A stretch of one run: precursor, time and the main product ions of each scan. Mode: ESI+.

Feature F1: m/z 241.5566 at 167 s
105.033=1000, 84.959=601, 197.010=389, 180.982=336, 162.972=242, 215.020=208, 178.999=158, 56.965=112, 95.049=104, 123.043=54, 181.984=53, 102.969=37, 198.992=36, 91.054=36, 106.036=31

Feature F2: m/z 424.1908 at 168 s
329.135=1000, 361.160=675, 301.140=430, 347.145=368, 389.155=339, 283.130=293, 311.124=228, 133.100=165, 265.119=144, 157.099=119, 185.094=116, 293.113=109, 237.124=91, 199.110=90, 255.136=90, 161.094=81, 131.084=77, 159.115=77

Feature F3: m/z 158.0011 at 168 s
125.001=1000, 106.991=554, 97.007=342, 78.997=233, 116.004=216, 70.980=39, 63.002=36, 56.965=35, 86.003=30

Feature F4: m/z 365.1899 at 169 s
365.190=1000, 207.097=594, 177.087=223, 135.040=175, 277.139=166, 205.082=134, 105.033=80, 278.146=79, 193.082=40, 251.123=40, 319.150=40, 56.965=25, 147.077=23, 95.049=22, 206.116=22, 307.147=22, 107.085=21, 222.120=21

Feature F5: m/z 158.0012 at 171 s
125.001=1000, 106.991=561, 97.007=346, 78.997=243, 116.004=190, 56.965=35, 63.002=34

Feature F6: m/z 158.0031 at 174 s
125.003=1000, 106.993=584, 97.008=346, 78.998=258, 116.006=183, 56.966=41, 70.981=37, 63.003=35

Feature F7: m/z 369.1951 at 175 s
369.195=1000, 229.075=541, 247.085=326, 351.185=251, 333.173=190, 269.106=70, 211.064=52, 258.077=39, 56.966=27, 217.075=24, 199.064=23, 261.101=19, 257.069=18, 213.080=17, 247.061=17, 243.092=17

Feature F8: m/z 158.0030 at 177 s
125.003=1000, 106.992=564, 97.008=371, 78.998=237, 116.006=194, 63.003=38, 56.966=36, 70.981=34

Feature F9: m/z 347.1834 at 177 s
347.183=1000, 259.131=477, 286.932=298, 315.156=261, 268.923=108, 258.939=91, 329.174=88, 231.099=38, 323.909=35, 208.955=25, 305.126=23, 323.874=23, 215.104=23, 105.034=22, 93.071=22, 105.070=21, 133.101=20, 203.105=19

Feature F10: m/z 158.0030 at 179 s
125.003=1000, 106.993=544, 97.008=332, 78.998=239, 116.006=173, 63.003=42, 70.981=37, 86.004=34, 56.966=33

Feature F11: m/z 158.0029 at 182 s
125.003=1000, 106.993=588, 97.008=342, 78.998=252, 116.006=152, 63.003=41, 70.981=35, 56.966=34

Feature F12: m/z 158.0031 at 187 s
125.003=1000, 106.993=555, 97.008=352, 78.998=235, 116.006=174, 70.981=36, 63.003=34

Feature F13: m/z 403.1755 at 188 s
325.144=1000, 297.149=951, 279.138=857, 307.132=730, 237.128=711, 343.154=675, 251.143=674, 159.081=577, 403.172=540, 255.139=528, 181.101=433, 209.132=405, 239.107=399, 265.123=383, 283.132=381, 195.118=380, 161.060=365, 69.034=358

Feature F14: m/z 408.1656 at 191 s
229.075=1000, 105.034=893, 247.087=556, 367.181=408, 385.189=281, 266.755=80, 331.109=80, 56.966=79, 139.039=79, 255.091=77, 251.127=74, 52.032=60

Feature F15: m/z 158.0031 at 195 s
125.003=1000, 106.993=541, 97.008=340, 78.998=207, 116.006=157, 70.981=36, 63.003=32, 56.966=31

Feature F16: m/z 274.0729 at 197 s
105.034=1000, 98.976=687, 123.044=368, 116.986=305, 95.050=259, 197.012=242, 179.002=120, 215.023=96, 158.013=90, 56.966=78, 140.002=78, 134.997=77, 245.082=45, 67.055=41, 160.991=32

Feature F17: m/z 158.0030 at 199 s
125.003=1000, 106.993=580, 97.008=340, 78.998=250, 116.006=151, 56.966=35, 63.003=35, 70.981=35

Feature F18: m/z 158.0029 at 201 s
125.003=1000, 106.992=550, 97.008=362, 78.998=243, 116.006=123, 70.981=39, 56.966=33, 63.003=33

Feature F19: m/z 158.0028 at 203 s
125.003=1000, 106.992=541, 97.008=346, 78.998=217, 116.006=117, 63.003=34, 70.981=32

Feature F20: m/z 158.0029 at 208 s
125.003=1000, 106.992=528, 97.008=329, 78.998=222, 116.006=108, 63.003=36, 70.981=35

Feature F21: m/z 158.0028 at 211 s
125.003=1000, 106.992=566, 97.008=358, 78.998=232, 116.005=130, 63.003=37, 70.981=35, 56.966=32

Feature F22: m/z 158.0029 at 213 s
125.003=1000, 106.992=575, 97.008=373, 78.998=257, 116.006=133, 63.003=36, 56.966=35, 70.981=32

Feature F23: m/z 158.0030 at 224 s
125.003=1000, 106.992=577, 97.008=343, 78.998=247, 116.006=107, 70.981=42, 63.003=42, 56.966=34

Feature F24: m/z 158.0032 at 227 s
125.003=1000, 106.993=549, 97.008=351, 78.998=248, 116.006=94, 63.003=38, 70.981=36

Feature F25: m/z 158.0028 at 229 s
125.003=1000, 106.992=512, 97.008=355, 78.998=221, 116.005=99, 70.981=36, 56.966=33

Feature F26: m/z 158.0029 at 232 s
125.003=1000, 106.992=578, 97.008=361, 78.998=253, 116.006=98, 70.981=37, 63.003=33, 56.966=33

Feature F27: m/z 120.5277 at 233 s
86.004=1000, 76.999=289, 95.009=230, 79.022=141, 56.966=60, 63.999=31

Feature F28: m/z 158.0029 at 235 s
125.003=1000, 106.992=574, 97.008=349, 78.998=250, 116.006=89, 63.003=40, 70.981=40, 56.966=35

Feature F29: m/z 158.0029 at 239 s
125.003=1000, 106.992=605, 97.008=358, 78.998=244, 116.006=119, 63.003=43, 70.981=40, 56.966=38

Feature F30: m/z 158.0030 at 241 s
125.003=1000, 106.992=593, 97.008=363, 78.998=251, 116.006=98, 70.981=41, 63.003=37, 56.966=33

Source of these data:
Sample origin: Croton meridionalis
Mass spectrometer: Q Exactive
Method: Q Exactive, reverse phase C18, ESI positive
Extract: ethyl acetate (100%)
Material: leaves
Study: sdiv ecometabolomics toydataset
